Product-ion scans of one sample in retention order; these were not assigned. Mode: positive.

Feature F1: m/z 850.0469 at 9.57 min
{808.0008, 1000}; {809.0056, 226}; {846.5370, 138}; {847.5809, 84}; {847.5261, 71}; {846.6252, 61}; {847.6299, 60}; {378.1996, 60}; {810.0017, 59}; {355.0720, 55}; {517.3392, 44}; {848.5230, 43}; {531.8053, 41}

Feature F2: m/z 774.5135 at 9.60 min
{774.5139, 1000}; {714.4919, 109}; {334.1631, 84}; {715.4955, 81}; {772.4949, 68}; {335.1780, 48}; {693.9935, 43}; {306.1703, 42}; {545.4254, 39}; {336.1679, 36}; {490.2315, 33}; {184.0735, 29}; {771.5187, 29}; {662.4006, 28}

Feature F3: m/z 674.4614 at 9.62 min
{335.2169, 1000}; {674.4583, 1000}; {671.4838, 919}; {294.1347, 603}; {391.2830, 562}; {672.4894, 518}; {421.2558, 457}; {422.2592, 240}; {614.4362, 211}; {477.3165, 169}; {375.2524, 167}; {295.1332, 163}; {336.2258, 153}; {562.3323, 146}

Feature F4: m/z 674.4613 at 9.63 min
{671.4865, 1000}; {674.4575, 923}; {335.2183, 797}; {672.4879, 508}; {421.2556, 392}; {477.3149, 365}; {391.2833, 339}; {294.1348, 284}; {230.1170, 127}; {295.1359, 125}; {422.2586, 112}; {312.1485, 100}; {207.1331, 95}; {237.1488, 93}

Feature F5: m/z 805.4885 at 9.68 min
{415.1754, 1000}; {471.2373, 950}; {527.2981, 805}; {416.1782, 261}; {675.3488, 209}; {563.2322, 200}; {472.2386, 190}; {619.2896, 149}; {528.3052, 138}; {493.3864, 82}; {676.3574, 82}; {631.5037, 82}; {219.1734, 80}; {750.5434, 80}

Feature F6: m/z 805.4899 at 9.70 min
{415.1724, 1000}; {471.2371, 835}; {527.2974, 562}; {750.5585, 469}; {472.2387, 316}; {619.2935, 306}; {802.5484, 305}; {267.1224, 252}; {563.2272, 251}; {803.5241, 225}; {373.2037, 214}; {528.3076, 202}; {279.2321, 188}; {675.3658, 156}

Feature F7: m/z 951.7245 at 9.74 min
{951.7259, 1000}; {821.5897, 667}; {933.7303, 404}; {822.5993, 387}; {863.6360, 341}; {503.2499, 307}; {934.7313, 260}; {864.6365, 256}; {673.2930, 238}; {949.5840, 237}; {949.7166, 221}; {490.3509, 205}; {823.6078, 196}; {878.7462, 186}

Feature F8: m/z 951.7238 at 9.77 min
{821.5921, 1000}; {951.7366, 665}; {933.7126, 613}; {863.6395, 459}; {864.6461, 438}; {861.6245, 415}; {822.6005, 359}; {673.2812, 352}; {949.5903, 352}; {779.5771, 297}; {698.5101, 288}; {782.5880, 287}; {699.5196, 282}; {934.7269, 281}

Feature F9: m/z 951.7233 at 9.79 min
{951.7255, 1000}; {863.6385, 589}; {821.6035, 567}; {822.5946, 473}; {933.7164, 345}; {949.7103, 339}; {798.5889, 302}; {934.7125, 279}; {768.5719, 192}; {864.6671, 192}; {878.7236, 184}; {637.4816, 183}; {339.2902, 176}; {264.1176, 175}

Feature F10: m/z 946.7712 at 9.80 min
{877.7191, 1000}; {597.4814, 612}; {878.7430, 468}; {613.4744, 464}; {615.4984, 456}; {264.1243, 448}; {489.3606, 443}; {599.5052, 438}; {861.6223, 430}; {821.5859, 331}; {243.2110, 330}; {943.7211, 318}; {600.5050, 288}; {279.2325, 285}

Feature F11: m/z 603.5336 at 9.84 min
{603.5379, 1000}; {488.2988, 793}; {490.3083, 690}; {193.1156, 568}; {489.3022, 502}; {177.0969, 403}; {601.4210, 369}; {265.2505, 245}; {600.4354, 220}; {455.3297, 204}; {492.3152, 204}; {376.1729, 197}; {207.1038, 196}; {353.2699, 186}

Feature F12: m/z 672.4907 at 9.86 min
{583.3917, 1000}; {584.4040, 910}; {542.3929, 366}; {672.5007, 358}; {431.2731, 348}; {445.2959, 345}; {543.3927, 337}; {317.2034, 336}; {211.0604, 319}; {653.4727, 313}; {337.2763, 310}; {654.4801, 300}; {359.2519, 295}; {531.3793, 295}

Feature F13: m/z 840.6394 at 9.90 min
{227.1996, 1000}; {228.2022, 158}; {543.3607, 135}; {713.4624, 115}; {255.2264, 96}; {491.3841, 92}; {544.3718, 64}; {229.2058, 62}; {227.1250, 55}; {336.1514, 54}; {755.4970, 49}; {279.2333, 48}; {359.2827, 48}; {407.1606, 47}

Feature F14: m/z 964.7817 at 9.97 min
{599.5008, 1000}; {615.4990, 839}; {879.7387, 570}; {600.5026, 443}; {263.2366, 411}; {337.2751, 375}; {491.3702, 364}; {633.5026, 362}; {597.4844, 281}; {880.7629, 272}; {492.3802, 229}; {881.7346, 214}; {960.6187, 213}; {601.5099, 183}

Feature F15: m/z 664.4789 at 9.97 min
{664.4728, 1000}; {508.3637, 620}; {293.2072, 385}; {491.3724, 179}; {509.3766, 168}; {217.1278, 154}; {553.3709, 152}; {548.3969, 150}; {278.1413, 138}; {383.2483, 130}; {340.2998, 128}; {495.2646, 125}; {422.2328, 123}; {392.2696, 120}

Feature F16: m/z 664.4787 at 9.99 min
{664.4760, 1000}; {508.3660, 418}; {383.2382, 381}; {491.3749, 376}; {492.3712, 327}; {293.2131, 309}; {440.2253, 305}; {417.3394, 263}; {260.1285, 245}; {291.2374, 215}; {362.1949, 200}; {552.3644, 196}; {226.0517, 195}; {493.3871, 188}

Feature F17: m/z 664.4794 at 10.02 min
{664.4790, 1000}; {552.3499, 586}; {380.2079, 211}; {553.3589, 203}; {440.2252, 149}; {260.1236, 100}; {339.2887, 98}; {493.3990, 89}; {492.3306, 84}; {340.1711, 78}; {448.3407, 74}; {400.3276, 70}; {604.4690, 70}; {491.3691, 67}

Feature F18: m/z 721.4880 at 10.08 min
{721.4819, 1000}; {719.4686, 539}; {308.1511, 266}; {267.0837, 250}; {661.4611, 202}; {350.1671, 182}; {309.1489, 165}; {285.0957, 140}; {268.0890, 130}; {420.2758, 128}; {462.2922, 116}; {291.1338, 107}; {221.0765, 96}; {607.3436, 96}

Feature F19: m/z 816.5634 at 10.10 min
{816.5562, 1000}; {814.5413, 174}; {283.1174, 79}; {756.5442, 70}; {362.1576, 61}; {436.2287, 36}; {265.1016, 34}; {380.1714, 33}; {299.0612, 31}; {644.4128, 30}; {281.1026, 29}; {363.1713, 29}; {815.0287, 29}; {355.0688, 28}

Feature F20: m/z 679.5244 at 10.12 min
{391.2587, 1000}; {465.3315, 906}; {279.1346, 779}; {335.1939, 661}; {353.2069, 562}; {392.2675, 441}; {595.4680, 408}; {483.3438, 384}; {409.2685, 364}; {521.4011, 331}; {679.5219, 260}; {567.4049, 255}; {522.4138, 209}; {177.0868, 174}

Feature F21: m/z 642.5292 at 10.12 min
{177.0872, 1000}; {309.2047, 578}; {265.1784, 514}; {193.1192, 483}; {337.2336, 470}; {469.3529, 250}; {340.2953, 230}; {397.2917, 167}; {261.2215, 163}; {335.2615, 159}; {425.3228, 154}; {339.2885, 135}; {313.2700, 127}; {336.2628, 119}

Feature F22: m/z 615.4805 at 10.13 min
{177.0895, 1000}; {193.1193, 611}; {337.2336, 516}; {309.2043, 293}; {469.3484, 205}; {265.1783, 130}; {353.2613, 83}; {497.3789, 72}; {338.2390, 71}; {178.0905, 70}; {194.1214, 61}; {470.3485, 60}; {241.0712, 60}; {325.2316, 52}

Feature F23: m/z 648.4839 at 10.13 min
{378.2247, 1000}; {286.1431, 817}; {265.1769, 578}; {304.1530, 577}; {332.2222, 449}; {177.0875, 442}; {406.2206, 440}; {559.3936, 426}; {322.1595, 372}; {193.1184, 364}; {648.4794, 363}; {337.2365, 358}; {245.1145, 326}; {309.2045, 284}

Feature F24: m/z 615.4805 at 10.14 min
{177.0874, 1000}; {193.1184, 899}; {337.2330, 572}; {309.2028, 466}; {469.3465, 321}; {223.0597, 216}; {195.0659, 199}; {338.2369, 118}; {470.3586, 107}; {241.0753, 106}; {497.3783, 100}; {197.0791, 93}; {194.1236, 84}; {353.2700, 56}

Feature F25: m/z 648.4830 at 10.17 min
{286.1432, 1000}; {378.2274, 618}; {304.1563, 458}; {322.1647, 352}; {245.1170, 287}; {190.1229, 283}; {406.2182, 242}; {519.3626, 225}; {490.3538, 195}; {350.1614, 193}; {434.2970, 149}; {305.1583, 149}; {462.2794, 142}; {188.1064, 135}

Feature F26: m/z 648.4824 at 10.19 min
{286.1438, 1000}; {304.1526, 769}; {322.1644, 421}; {434.2892, 362}; {378.2266, 306}; {519.3729, 291}; {245.1186, 285}; {350.1619, 251}; {276.1572, 247}; {462.2878, 221}; {490.3454, 212}; {287.1435, 211}; {406.2259, 210}; {323.1649, 195}

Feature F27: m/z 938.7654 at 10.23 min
{575.5007, 1000}; {853.7262, 674}; {467.3721, 591}; {434.1855, 570}; {573.4869, 562}; {597.4858, 559}; {613.4792, 559}; {507.4038, 522}; {576.5050, 404}; {313.2713, 386}; {465.3622, 314}; {597.5327, 284}; {869.7242, 262}; {239.2360, 249}

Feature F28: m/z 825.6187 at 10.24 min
{334.1630, 1000}; {335.1685, 260}; {352.1740, 234}; {332.1479, 102}; {464.3006, 100}; {336.1762, 90}; {480.3213, 90}; {306.1686, 81}; {481.3366, 76}; {333.1590, 73}; {823.5906, 61}; {316.1572, 57}; {821.5656, 50}; {391.1946, 48}

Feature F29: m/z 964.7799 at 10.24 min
{599.5031, 1000}; {879.7441, 531}; {600.5009, 416}; {337.2730, 394}; {491.3751, 388}; {880.7388, 360}; {615.4966, 323}; {263.2346, 283}; {839.6069, 280}; {601.5181, 266}; {961.6735, 179}; {685.4604, 175}; {339.2902, 152}; {962.6846, 149}

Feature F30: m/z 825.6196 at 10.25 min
{334.1652, 1000}; {352.1758, 269}; {335.1668, 235}; {332.1493, 226}; {306.1668, 139}; {288.1598, 139}; {823.5717, 138}; {480.3297, 83}; {394.1879, 68}; {265.1107, 48}; {284.1286, 47}; {464.2975, 47}

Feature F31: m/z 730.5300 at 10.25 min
{730.5209, 1000}; {239.0921, 416}; {237.0737, 306}; {728.5102, 279}; {294.1331, 240}; {477.3190, 167}; {257.0995, 120}; {391.2810, 113}; {312.1414, 96}; {295.1373, 78}; {221.0775, 64}; {258.1031, 62}; {618.3901, 58}; {556.4424, 51}

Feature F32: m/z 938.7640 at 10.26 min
{575.5049, 1000}; {853.7299, 872}; {597.4848, 784}; {313.2715, 768}; {573.4927, 758}; {261.2214, 692}; {854.7249, 476}; {263.2354, 456}; {467.3762, 419}; {507.3990, 397}; {613.4799, 358}; {855.6328, 351}; {598.4836, 342}; {576.5067, 339}

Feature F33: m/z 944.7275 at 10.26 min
{855.6355, 1000}; {856.6335, 491}; {877.7255, 260}; {771.5687, 181}; {599.4991, 173}; {857.6391, 166}; {925.7135, 161}; {461.3618, 140}; {615.4885, 137}; {377.2687, 132}; {702.5078, 130}; {599.3981, 128}; {243.2078, 124}; {631.4901, 124}

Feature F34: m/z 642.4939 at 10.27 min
{211.0602, 1000}; {229.0696, 931}; {193.0498, 392}; {202.0712, 291}; {314.1945, 273}; {268.1888, 216}; {184.0573, 207}; {383.2445, 172}; {212.0651, 155}; {426.3138, 146}; {408.3048, 128}; {296.1852, 117}; {325.1981, 98}; {473.3568, 93}

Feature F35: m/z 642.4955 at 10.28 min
{213.0756, 1000}; {202.0713, 573}; {314.1969, 539}; {268.1896, 526}; {296.1876, 519}; {229.0713, 518}; {211.0592, 435}; {398.3273, 350}; {184.0605, 241}; {214.0813, 205}; {194.0513, 144}; {426.3172, 143}; {332.2007, 137}; {195.0661, 134}

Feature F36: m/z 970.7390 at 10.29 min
{839.5994, 1000}; {685.4626, 851}; {881.6473, 589}; {840.6060, 477}; {686.4642, 431}; {882.6508, 373}; {970.7338, 287}; {951.7280, 233}; {668.4534, 231}; {487.3740, 225}; {841.6088, 216}; {821.5909, 200}; {727.5172, 189}; {883.6563, 178}

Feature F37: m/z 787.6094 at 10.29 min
{615.4938, 1000}; {529.3927, 450}; {279.2397, 422}; {493.3836, 385}; {491.3801, 345}; {507.3701, 320}; {473.3665, 309}; {531.3993, 309}; {616.5031, 277}; {783.5638, 277}; {532.4113, 271}; {505.3583, 253}; {530.3828, 249}; {787.5988, 236}

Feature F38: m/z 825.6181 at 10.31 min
{334.1656, 1000}; {352.1737, 907}; {306.1695, 238}; {335.1683, 181}; {353.1792, 181}; {288.1611, 129}; {316.1549, 112}; {529.3690, 80}; {295.1166, 79}; {260.1648, 74}; {289.1541, 53}; {307.1767, 49}; {332.1549, 49}; {354.1863, 46}

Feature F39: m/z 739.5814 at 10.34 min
{308.1481, 1000}; {309.1507, 159}; {306.1365, 138}; {280.1523, 111}; {244.1299, 111}; {290.1350, 85}; {324.1492, 71}; {251.0923, 68}; {262.1455, 50}; {630.3918, 42}

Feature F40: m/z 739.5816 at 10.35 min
{308.1494, 1000}; {309.1534, 195}; {290.1393, 164}; {306.1368, 120}; {288.1231, 111}; {262.1418, 82}; {272.1257, 71}; {244.1344, 66}; {307.1325, 63}; {280.1515, 57}; {511.2563, 53}

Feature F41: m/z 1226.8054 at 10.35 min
{259.1693, 1000}; {260.1703, 203}; {357.0652, 161}; {355.0674, 142}; {430.0919, 139}; {299.0657, 124}; {447.1252, 119}; {371.0989, 104}; {431.0878, 102}; {356.0684, 95}; {372.1018, 93}; {373.0998, 90}; {429.0955, 78}; {900.6079, 64}

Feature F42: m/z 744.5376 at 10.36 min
{744.5372, 1000}; {684.5186, 182}; {308.1485, 108}; {742.5253, 98}; {572.3940, 58}; {309.1504, 55}; {685.5159, 47}; {632.4091, 40}; {290.1394, 31}; {633.4148, 29}; {253.1060, 26}; {251.0905, 22}; {686.5175, 21}; {666.5428, 20}

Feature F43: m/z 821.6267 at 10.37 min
{389.2059, 1000}; {227.2025, 597}; {334.1622, 521}; {352.1723, 474}; {317.2205, 442}; {390.2157, 435}; {315.2076, 417}; {255.2272, 302}; {361.2137, 274}; {477.3144, 255}; {333.1609, 254}; {323.1580, 253}; {277.1609, 248}; {762.5951, 228}

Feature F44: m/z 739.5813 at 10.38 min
{308.1485, 1000}; {290.1371, 177}; {309.1519, 137}; {244.1344, 120}; {262.1444, 100}; {280.1552, 81}; {288.1205, 77}; {306.1324, 70}; {326.1553, 53}; {324.1420, 41}

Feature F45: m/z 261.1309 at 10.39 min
{261.1314, 1000}; {183.0948, 176}; {177.0443, 137}; {187.0119, 120}

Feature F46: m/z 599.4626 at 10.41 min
{317.2064, 1000}; {599.4577, 931}; {460.3798, 75}; {596.5101, 72}; {200.9913, 69}; {597.5292, 69}; {322.2357, 68}; {474.4111, 61}; {596.5739, 61}; {321.2440, 56}; {543.2691, 55}; {230.1569, 53}; {299.2277, 53}; {486.3339, 53}

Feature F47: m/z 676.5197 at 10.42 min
{433.2896, 1000}; {657.5079, 646}; {267.1200, 526}; {211.0564, 427}; {559.3983, 293}; {223.1286, 291}; {322.1668, 286}; {420.2855, 250}; {533.3792, 247}; {339.2925, 244}; {452.2715, 241}; {335.1845, 238}; {434.2995, 231}; {503.3612, 202}

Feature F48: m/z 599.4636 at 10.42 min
{317.2031, 1000}; {599.4578, 894}; {499.3773, 257}; {245.2371, 184}; {317.2530, 155}; {318.2067, 138}; {429.3972, 128}; {236.1680, 126}; {596.6055, 123}; {282.2530, 116}; {399.3653, 113}; {597.5811, 111}; {195.1188, 109}; {592.3310, 108}

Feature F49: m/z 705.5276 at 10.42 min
{423.2750, 1000}; {533.4128, 459}; {594.3998, 447}; {493.3911, 426}; {377.3153, 194}; {378.3210, 157}; {494.3997, 151}; {703.5216, 151}; {337.2948, 139}; {702.5678, 139}; {549.3884, 133}; {519.3710, 132}; {495.3994, 129}; {282.2817, 125}

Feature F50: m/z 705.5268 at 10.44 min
{423.2720, 1000}; {533.4185, 844}; {493.3867, 619}; {534.4286, 397}; {424.2873, 354}; {494.4095, 292}; {265.2506, 266}; {359.0270, 225}; {703.4629, 186}; {411.2338, 185}; {228.1519, 173}; {383.3677, 171}; {441.3946, 150}; {401.3294, 143}

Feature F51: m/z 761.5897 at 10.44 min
{761.5867, 1000}; {505.3508, 934}; {277.2162, 781}; {589.4731, 485}; {468.3843, 455}; {591.4855, 411}; {759.5759, 370}; {278.2218, 343}; {494.3872, 272}; {506.3517, 268}; {391.2411, 245}; {467.3810, 245}; {701.5713, 236}; {758.5683, 236}

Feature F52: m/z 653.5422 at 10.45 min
{264.1245, 1000}; {262.1067, 601}; {544.3556, 403}; {282.1345, 315}; {265.1259, 253}; {236.1274, 228}; {220.0969, 226}; {280.1155, 211}; {192.1400, 193}; {218.1176, 142}; {190.1207, 139}; {545.3727, 124}; {520.3709, 94}; {216.1008, 88}

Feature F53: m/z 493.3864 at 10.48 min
{493.3860, 1000}; {381.2592, 989}; {382.2665, 328}; {269.1364, 254}

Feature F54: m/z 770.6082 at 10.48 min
{290.2841, 1000}; {276.2668, 423}; {273.2573, 302}; {291.2868, 244}; {572.5604, 215}; {396.3450, 209}; {574.5453, 196}; {770.6011, 195}; {421.2560, 163}; {300.2989, 140}; {601.5218, 140}; {603.4846, 134}; {573.5445, 124}; {264.1352, 111}

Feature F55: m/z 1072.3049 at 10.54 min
{355.0690, 1000}; {356.0701, 537}; {371.1008, 344}; {429.0896, 319}; {430.0879, 258}; {299.0685, 197}; {357.0691, 172}; {445.1295, 154}; {281.0510, 134}; {359.0326, 125}; {297.0831, 122}; {372.0992, 118}; {415.0354, 112}; {285.0132, 105}

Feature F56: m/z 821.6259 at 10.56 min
{345.2158, 1000}; {761.5950, 476}; {305.1481, 473}; {435.2820, 410}; {477.2957, 410}; {547.4060, 371}; {417.2695, 333}; {388.2463, 298}; {519.3418, 295}; {817.5939, 265}; {323.1583, 234}; {389.2043, 234}; {565.4124, 228}; {631.4871, 219}

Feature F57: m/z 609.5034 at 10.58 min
{495.2663, 1000}; {439.2032, 314}; {496.2675, 264}; {383.1433, 240}; {551.3337, 187}; {313.2764, 120}; {327.0739, 112}; {440.2118, 96}; {606.4369, 74}; {351.2212, 67}; {606.5886, 62}; {547.1921, 60}; {607.5836, 53}; {244.2087, 51}

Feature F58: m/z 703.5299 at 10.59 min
{337.2321, 1000}; {177.0889, 938}; {265.1784, 922}; {193.1224, 369}; {425.3311, 262}; {338.2369, 228}; {423.2721, 186}; {178.0868, 135}; {339.2890, 122}; {266.1828, 115}; {405.2650, 109}; {533.4204, 102}; {438.2810, 100}; {426.3244, 97}

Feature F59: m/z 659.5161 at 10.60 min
{657.5048, 1000}; {659.5135, 601}; {319.2263, 191}; {656.4906, 84}; {547.3753, 69}; {377.2714, 56}; {544.3680, 56}; {546.3639, 51}; {467.3812, 49}; {339.2852, 46}; {321.2376, 46}; {416.2344, 42}; {313.2816, 40}; {545.3318, 40}

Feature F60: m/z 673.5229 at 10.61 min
{177.0879, 1000}; {337.2335, 982}; {193.1186, 718}; {265.1774, 525}; {497.3817, 300}; {425.3289, 162}; {338.2396, 137}; {281.2035, 126}; {194.1238, 122}; {249.1453, 102}; {498.3856, 82}; {266.1879, 77}; {670.5108, 60}; {426.3204, 50}

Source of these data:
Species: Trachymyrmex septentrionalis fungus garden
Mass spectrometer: maXis
Study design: Fungus garden samples from the ant Trachymyrmex septentrionalis were collected at several sites and extracted for untargeted LC-MS/MS. The data serve as a test set for the Network Annotation Propagation tool, with no experimental comparison.
Run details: material: fungus garden; extract: dichloromethane/methanol; method: C18 reversed phase, ESI, maXis Q-TOF
Dataset: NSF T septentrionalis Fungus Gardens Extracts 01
